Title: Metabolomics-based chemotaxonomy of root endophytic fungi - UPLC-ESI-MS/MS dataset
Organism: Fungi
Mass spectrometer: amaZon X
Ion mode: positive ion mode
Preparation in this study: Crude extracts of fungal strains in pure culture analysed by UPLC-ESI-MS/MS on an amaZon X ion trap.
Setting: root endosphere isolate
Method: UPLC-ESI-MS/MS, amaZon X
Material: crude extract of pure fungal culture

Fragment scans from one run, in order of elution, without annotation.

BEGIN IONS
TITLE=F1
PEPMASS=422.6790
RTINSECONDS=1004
336.2436 100
337.2491 39
134.1088 30
148.0844 12
350.3047 11
322.2215 9
338.2786 7
351.2615 5
END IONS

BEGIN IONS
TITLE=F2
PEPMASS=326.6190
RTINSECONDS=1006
186.2269 100
187.2188 13
186.9656 4
END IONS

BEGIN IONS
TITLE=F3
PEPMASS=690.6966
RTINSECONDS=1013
577.2693 100
350.1584 75
364.1678 39
463.2520 26
578.2453 22
232.1024 14
351.1536 12
688.3407 12
365.1830 8
477.2430 8
368.1865 6
579.2244 6
218.1266 4
482.2623 4
464.2528 3
END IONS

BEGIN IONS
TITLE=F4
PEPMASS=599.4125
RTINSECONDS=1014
555.2402 100
565.3236 84
580.3044 45
553.0748 33
582.4394 32
507.3973 27
512.1022 26
493.2415 26
581.4448 25
467.2499 24
541.3995 24
597.5100 23
185.1675 23
581.1854 22
464.9905 21
543.1826 21
419.2728 21
412.2242 20
537.1129 20
565.5565 19
436.4891 19
415.2251 18
372.1228 18
408.3152 17
371.1552 17
376.1156 17
304.9907 16
468.3294 15
175.0842 15
479.0843 15
429.3253 14
571.4479 14
489.5533 13
273.1777 13
411.0844 13
550.2405 13
END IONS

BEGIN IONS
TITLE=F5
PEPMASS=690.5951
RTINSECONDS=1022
577.2752 100
350.1658 83
364.1543 46
578.2797 25
463.2602 25
688.2762 17
351.1957 16
477.2678 10
365.2233 10
232.0791 7
368.2151 6
218.0653 5
352.2400 4
464.1990 4
579.3224 4
382.2072 4
478.2612 3
250.1016 3
END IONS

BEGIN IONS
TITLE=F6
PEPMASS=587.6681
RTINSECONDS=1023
530.3183 100
335.1455 89
531.2943 69
474.2293 53
475.2218 21
543.3484 14
336.1173 13
215.0442 11
532.3757 11
476.3147 6
569.5617 6
544.2710 6
295.2422 5
569.2900 5
442.0749 5
273.0843 5
558.2094 5
447.3580 4
467.1787 4
306.3345 4
340.1469 4
218.1472 4
173.0056 4
216.0461 4
537.3036 3
567.3657 3
337.1165 3
219.2408 3
413.1469 3
END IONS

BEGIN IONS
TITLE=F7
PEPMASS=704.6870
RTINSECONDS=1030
591.2859 100
364.1667 96
477.2479 33
592.2720 27
365.1598 23
232.0898 11
382.2563 7
478.3021 6
593.2980 5
END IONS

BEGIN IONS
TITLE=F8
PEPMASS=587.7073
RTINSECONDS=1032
530.2963 100
474.2965 27
531.2766 25
415.2540 22
335.0933 21
394.3970 16
475.3215 14
570.5039 13
553.4937 11
417.4280 11
459.2937 11
472.3515 10
520.7717 10
571.1927 10
429.1652 10
540.3628 10
569.2124 10
393.0904 10
430.0533 9
179.1155 9
531.4070 9
294.9594 9
330.1484 8
215.0445 8
393.2873 8
553.0079 8
541.2777 8
297.0843 7
461.0225 7
542.2597 7
383.2969 7
372.2700 6
322.3030 6
554.3969 6
411.2719 6
501.4916 6
END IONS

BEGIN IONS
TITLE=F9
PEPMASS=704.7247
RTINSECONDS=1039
364.1844 100
591.2966 89
477.2695 23
365.2033 22
592.3159 21
232.1144 13
478.2427 5
382.1479 5
250.1589 5
495.2296 3
END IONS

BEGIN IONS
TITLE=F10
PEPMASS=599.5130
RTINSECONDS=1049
555.2529 100
309.0439 61
580.3500 51
583.3660 44
307.2270 43
511.1856 41
570.3885 41
438.3041 38
485.2712 34
402.1357 34
531.2657 32
397.3034 32
449.2669 31
525.4214 30
405.1782 30
361.0843 30
581.1533 28
251.9906 28
541.0933 28
597.4298 28
355.3038 27
296.2717 27
526.3657 25
264.1286 23
566.4051 23
542.7102 22
565.1495 22
415.0973 22
499.3040 21
271.2406 20
347.1469 19
564.6846 19
324.0722 19
483.7119 18
493.1574 18
215.1783 18
END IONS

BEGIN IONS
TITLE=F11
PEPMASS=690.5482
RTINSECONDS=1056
577.2378 100
350.1656 79
364.1967 36
688.2822 29
578.2815 25
463.2482 22
351.1774 13
365.2039 13
232.0746 11
477.2171 8
368.1625 7
218.0946 6
464.2882 6
579.2112 5
END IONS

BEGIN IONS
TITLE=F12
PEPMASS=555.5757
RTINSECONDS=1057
521.3795 100
511.2848 30
513.2312 30
371.2200 29
536.4208 24
539.2324 22
240.1392 21
327.0792 18
449.1938 18
535.8987 17
273.1398 17
519.4624 17
524.8347 16
499.4906 16
553.9230 16
439.2778 16
187.0844 16
493.1277 15
535.0220 15
386.6848 15
237.1780 15
311.1849 14
540.4564 14
463.3625 13
537.4350 13
486.7096 12
467.2011 12
259.0218 12
491.2380 11
534.2307 11
301.1201 10
413.4593 10
175.1389 10
467.9904 10
450.2093 10
202.0533 10
END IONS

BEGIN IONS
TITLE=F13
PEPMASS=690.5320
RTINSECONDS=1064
577.2941 100
350.1568 66
364.1889 34
463.2247 22
688.3177 20
578.2649 19
351.1283 14
232.1186 10
368.1919 7
365.2034 7
477.2896 6
464.2371 6
563.2579 4
579.2145 4
250.0867 4
478.2402 3
433.0354 3
END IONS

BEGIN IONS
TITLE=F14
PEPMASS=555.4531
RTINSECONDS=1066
537.3264 100
541.7832 67
536.3270 52
538.9951 52
371.1059 47
531.8361 38
534.5881 37
526.4910 37
535.9792 36
511.1670 33
283.1548 31
553.6167 28
392.8366 27
518.5249 27
539.2853 27
532.2056 27
431.3681 26
514.2856 26
528.0940 26
514.0182 25
538.2600 25
494.3198 25
509.2997 24
286.2040 22
313.2176 21
533.7400 20
540.4320 19
327.0426 18
481.1284 18
505.2773 17
270.3335 17
542.7733 17
522.3673 17
532.5938 16
513.1160 16
512.5895 16
END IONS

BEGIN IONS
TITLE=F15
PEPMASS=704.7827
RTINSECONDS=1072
364.1859 100
591.2969 96
477.2516 30
592.2647 26
365.1685 17
232.1006 17
478.2654 9
382.1871 6
593.3788 5
250.1077 4
685.4493 3
233.1073 3
END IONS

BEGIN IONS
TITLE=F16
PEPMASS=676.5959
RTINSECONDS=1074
563.2570 100
350.1654 79
336.1430 36
463.2473 24
449.2162 18
564.2528 16
351.1132 15
337.1241 8
368.1666 7
656.6559 6
467.2440 5
341.1543 5
577.2460 5
218.0620 5
450.2602 5
354.2084 4
631.1755 4
481.2387 4
658.2560 4
565.2346 3
451.2557 3
232.1566 3
END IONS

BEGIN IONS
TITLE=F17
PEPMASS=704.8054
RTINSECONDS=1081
364.1649 100
591.3040 73
477.2743 32
365.1863 18
592.2745 17
232.1187 11
478.2385 8
593.3002 6
382.1703 5
685.4740 3
END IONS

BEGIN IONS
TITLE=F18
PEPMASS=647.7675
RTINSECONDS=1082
441.2402 100
385.2133 52
591.3284 43
347.1839 19
329.1121 17
592.3838 15
442.2607 14
386.1812 13
291.0400 12
535.2600 8
536.3472 7
234.9467 6
367.0874 5
216.9337 5
629.5562 5
643.1472 4
537.3157 4
395.2093 4
584.9846 4
631.3260 4
630.1532 3
611.3447 3
273.0711 3
END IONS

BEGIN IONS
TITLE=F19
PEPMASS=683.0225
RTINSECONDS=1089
666.6647 100
210.1108 47
228.1305 26
569.2833 18
455.3011 11
648.5861 11
654.3512 7
282.2653 7
570.3121 6
429.0424 6
665.2582 5
342.2079 5
355.0392 5
456.2230 4
630.5606 4
211.1627 4
264.2298 3
200.1077 3
END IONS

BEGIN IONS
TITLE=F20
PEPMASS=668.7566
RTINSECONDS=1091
210.1249 100
650.6193 66
555.2753 56
196.0858 49
228.0998 39
214.0632 29
651.6576 24
441.2170 21
649.5174 16
211.0475 12
652.5522 12
271.2110 9
264.2917 9
640.3776 9
229.0586 9
444.7113 8
328.1953 8
556.0929 8
647.9926 8
333.0784 8
396.2095 7
640.0752 7
630.7741 7
654.2408 6
429.0557 6
652.1401 6
200.1551 6
346.1487 6
394.1788 6
625.3348 5
356.0844 5
413.1194 5
624.2706 5
459.1606 5
640.9622 5
472.8910 5
END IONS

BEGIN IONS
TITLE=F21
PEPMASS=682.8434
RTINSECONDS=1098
210.1208 100
666.6619 88
665.2992 72
228.1240 46
455.2667 39
569.2939 37
666.2893 27
654.3174 16
342.1975 12
211.1048 8
664.5474 8
648.6205 7
642.2233 7
229.1267 7
570.3745 6
456.2317 6
454.8947 5
473.1946 5
211.2627 4
282.2169 4
611.4628 4
418.8656 4
393.6529 4
325.3657 4
359.8346 3
601.2292 3
324.0532 3
END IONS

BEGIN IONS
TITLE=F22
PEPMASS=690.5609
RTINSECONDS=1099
577.2667 100
350.1420 91
364.1878 35
578.2408 30
688.3625 28
463.2087 27
477.2334 15
232.0944 15
351.2291 11
351.0487 8
464.3258 8
682.3992 7
365.1718 7
218.1128 6
673.6209 6
250.1194 6
219.1917 5
563.2639 5
368.1780 4
672.6135 4
382.1751 4
461.2751 4
236.1301 4
664.5303 4
642.5936 4
369.2032 3
449.3011 3
591.5115 3
END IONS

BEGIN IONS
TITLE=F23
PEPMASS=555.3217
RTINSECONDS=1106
455.2280 100
362.9110 51
456.2213 45
361.9125 36
493.3432 36
385.9865 33
490.3051 33
496.2654 32
533.9135 25
472.9289 24
467.4521 23
492.1582 23
512.3125 22
536.0596 18
532.9008 18
548.0844 18
535.7102 17
491.2160 16
481.9594 16
523.7759 16
303.0845 16
473.5661 16
531.8374 16
300.2590 16
444.7538 15
524.9911 15
498.0564 15
408.7746 15
387.1782 15
552.8657 15
537.1737 14
522.6160 14
495.0809 14
418.3031 14
553.2449 14
421.9736 13
END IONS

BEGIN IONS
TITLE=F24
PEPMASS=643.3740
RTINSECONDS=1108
542.6743 100
599.2566 77
376.8666 67
626.2414 60
544.5507 53
612.4255 45
595.6831 45
623.1141 40
625.8163 40
629.5469 40
627.8814 38
361.8162 37
602.2144 35
582.0489 35
528.3351 34
637.6329 32
567.9341 31
594.1173 31
583.6531 29
539.9429 28
221.0534 28
614.5845 28
541.8749 27
597.9943 27
619.9506 27
517.6780 26
551.0087 26
625.3972 25
626.7705 25
543.0216 25
620.4440 24
553.7101 24
566.3688 24
549.5210 23
621.4023 22
355.2093 22
END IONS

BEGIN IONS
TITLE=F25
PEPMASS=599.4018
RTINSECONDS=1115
576.3033 100
555.3189 76
511.4935 71
542.6228 69
490.6781 65
554.7853 63
552.0743 46
574.9365 45
581.2739 44
474.1781 42
549.9597 41
571.3279 41
536.0859 39
496.1247 39
557.8995 39
409.1468 37
578.5520 37
570.6149 36
535.0530 35
495.6781 35
539.8658 34
498.0223 34
512.8655 33
576.8481 32
530.1594 29
381.2094 28
334.0532 28
561.0271 28
582.7734 27
423.2812 27
516.2104 24
519.0607 24
294.1154 24
511.2090 24
473.4905 24
556.0844 24
END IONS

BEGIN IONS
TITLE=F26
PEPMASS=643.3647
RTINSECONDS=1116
542.7131 100
595.5770 62
599.2173 58
597.6072 57
622.6738 53
563.2947 49
544.7039 41
542.3618 38
626.3221 38
599.0249 36
408.7717 35
583.2568 35
579.6798 35
619.3336 33
560.3522 32
621.6068 31
584.4855 29
551.7106 28
428.1479 27
548.0635 27
583.8300 27
361.8715 27
640.5925 26
636.6794 26
607.9695 25
621.0525 25
609.3032 24
562.0844 24
233.1468 23
524.4291 23
353.2407 22
530.1441 20
564.5214 20
615.7717 20
583.5820 20
580.9906 19
END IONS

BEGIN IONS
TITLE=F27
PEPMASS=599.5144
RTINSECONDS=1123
555.2279 100
472.7111 99
558.0762 59
508.8035 57
536.8466 56
511.2209 50
590.8032 46
305.1263 46
555.3776 46
288.0530 42
478.4925 42
520.7728 42
450.1824 41
580.8216 39
577.4913 39
559.1470 37
362.0845 37
381.8658 37
554.7130 36
572.7102 36
541.9294 35
227.0525 35
587.2719 35
585.4592 34
355.9929 33
416.2095 31
571.4285 31
528.1488 31
550.7407 30
556.3325 30
554.3859 29
551.9639 29
581.6425 27
483.6886 27
553.7340 27
545.6481 27
END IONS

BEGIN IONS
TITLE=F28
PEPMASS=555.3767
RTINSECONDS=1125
455.2281 100
536.1156 69
511.2094 67
524.5122 41
361.8529 41
519.6785 39
525.0667 39
524.1266 38
434.9651 37
497.3387 37
493.2772 36
471.3970 36
553.6535 34
362.7962 33
518.2717 31
369.2098 30
492.0859 30
500.5298 29
525.8903 28
534.6158 27
440.8383 27
472.9609 26
549.9606 26
529.7594 26
515.0250 26
532.9634 26
492.9176 24
516.1163 24
521.5276 23
484.3036 23
345.3345 23
258.9594 21
481.2062 21
494.6669 21
528.6780 21
501.1078 20
END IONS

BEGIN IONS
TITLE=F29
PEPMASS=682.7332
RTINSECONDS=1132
665.2676 100
210.1343 55
666.3295 28
228.0943 27
569.2645 18
654.3598 13
455.2926 11
342.2461 6
456.3205 5
655.3506 5
663.0870 5
636.4355 4
636.8277 4
625.1058 4
647.1469 4
570.3328 3
658.9855 3
229.0747 3
667.3150 3
END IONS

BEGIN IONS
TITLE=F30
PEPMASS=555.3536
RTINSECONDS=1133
552.7297 100
544.4597 100
455.1977 91
494.1358 88
535.8677 85
499.3052 78
497.2585 75
541.4659 73
526.9039 70
511.4338 70
510.0669 69
361.8977 68
493.2437 64
523.0929 62
507.9583 62
310.8342 54
420.0531 52
543.8687 51
363.1230 49
335.1989 48
467.1971 47
494.9286 47
538.8372 44
528.0569 40
553.5963 40
533.8655 37
491.5222 37
379.0842 37
464.1718 36
513.5851 35
505.5577 34
527.4434 33
480.8346 33
543.5215 33
524.4430 33
534.5895 32
END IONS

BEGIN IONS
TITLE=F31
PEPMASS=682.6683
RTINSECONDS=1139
665.2698 100
210.1111 43
228.1308 23
666.2885 19
455.2781 14
569.1977 12
654.3268 6
650.9632 6
570.2650 5
648.8912 5
282.1351 4
200.0883 4
621.2125 3
238.8032 3
471.2924 3
569.3515 3
570.4236 3
END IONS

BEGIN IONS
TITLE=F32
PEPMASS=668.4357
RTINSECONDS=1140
210.1233 100
196.0938 45
228.0662 39
555.2510 37
214.1408 20
640.3137 20
569.6464 18
441.2818 16
556.2811 14
641.4759 13
455.2571 13
595.4000 11
659.1785 11
650.0122 9
211.0679 9
619.9283 9
430.2104 8
458.9681 8
570.5618 8
625.8969 8
644.5181 8
577.7477 7
658.6809 7
444.2721 7
408.9280 7
631.8977 7
431.8657 6
428.8425 6
579.0895 6
552.4220 6
643.4945 6
459.2929 6
665.9854 6
636.9279 6
474.4908 6
621.1796 5
END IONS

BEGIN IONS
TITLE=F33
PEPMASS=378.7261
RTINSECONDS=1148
253.1373 100
159.0992 87
309.1886 75
171.1368 69
157.0602 47
295.1996 44
293.1412 34
197.1210 32
160.1111 27
297.2525 26
142.0545 25
307.1302 25
199.0810 23
185.1743 22
158.0300 22
239.1080 22
145.0987 22
227.0491 20
251.2026 20
187.1193 19
269.1614 19
310.1899 18
177.1309 17
213.1636 17
254.1429 17
129.0447 16
201.1541 15
135.1073 15
363.1751 15
198.1693 15
265.1858 14
211.1489 14
183.1681 14
281.1234 12
173.0494 12
285.2025 11
END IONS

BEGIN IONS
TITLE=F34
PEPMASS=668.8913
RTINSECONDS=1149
210.1307 100
196.1348 41
555.2704 39
228.0304 38
441.2124 23
214.0799 22
640.4426 13
641.4374 12
556.1748 11
455.1926 10
229.0688 10
462.0844 8
211.1632 7
652.2870 7
359.2315 6
328.1179 6
654.5217 6
557.1469 6
281.9642 6
459.0318 5
397.0857 5
209.1483 5
460.1783 5
456.2343 5
642.4279 4
556.4385 4
459.2112 4
526.3971 4
521.2406 4
629.0851 4
360.1777 4
212.9596 4
198.0534 3
END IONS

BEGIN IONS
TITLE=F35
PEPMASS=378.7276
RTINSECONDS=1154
253.1487 100
159.1662 84
197.0758 48
309.2123 46
295.2455 42
142.0339 25
157.1010 24
171.0309 23
171.1942 22
225.0654 21
185.0333 21
293.1568 21
129.0309 20
173.1068 19
255.1488 19
182.0563 15
307.1895 14
237.1269 14
145.1042 14
155.0895 14
183.1118 14
256.2405 13
160.0994 13
131.0341 12
310.1588 12
362.2298 11
211.1403 11
199.0674 10
239.2434 10
215.1411 10
251.2446 9
251.0305 9
324.1157 9
201.0808 9
283.1901 9
165.0816 9
END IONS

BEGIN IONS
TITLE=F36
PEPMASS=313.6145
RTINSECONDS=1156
257.2247 100
168.9908 58
109.1068 53
298.8656 32
196.0529 31
239.2473 24
137.0936 19
165.2159 17
238.9851 16
219.0845 16
142.8966 15
227.1631 15
160.1158 14
219.9541 14
199.9907 13
237.1776 12
163.1781 12
173.1588 12
130.9904 12
138.9584 11
135.0748 11
199.1157 10
195.0842 9
256.8728 9
111.0829 6
267.2407 6
118.8648 5
243.0481 4
200.9584 4
238.2674 3
END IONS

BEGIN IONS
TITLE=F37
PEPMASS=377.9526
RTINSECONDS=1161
251.1071 100
159.0926 91
171.1033 69
253.2008 67
157.0858 58
211.1481 56
309.1096 52
173.0669 35
197.0520 35
201.0229 35
145.0338 34
293.1387 34
239.1755 31
252.1593 31
169.0582 28
295.1311 28
184.9597 23
172.0597 22
237.1422 21
337.2863 21
278.7404 21
183.1185 19
216.0218 19
199.0427 19
200.1778 19
195.0589 18
269.2177 17
142.9852 16
238.9323 16
121.0216 16
358.2411 16
309.2756 15
119.0216 15
223.0667 14
142.0378 14
129.1221 12
END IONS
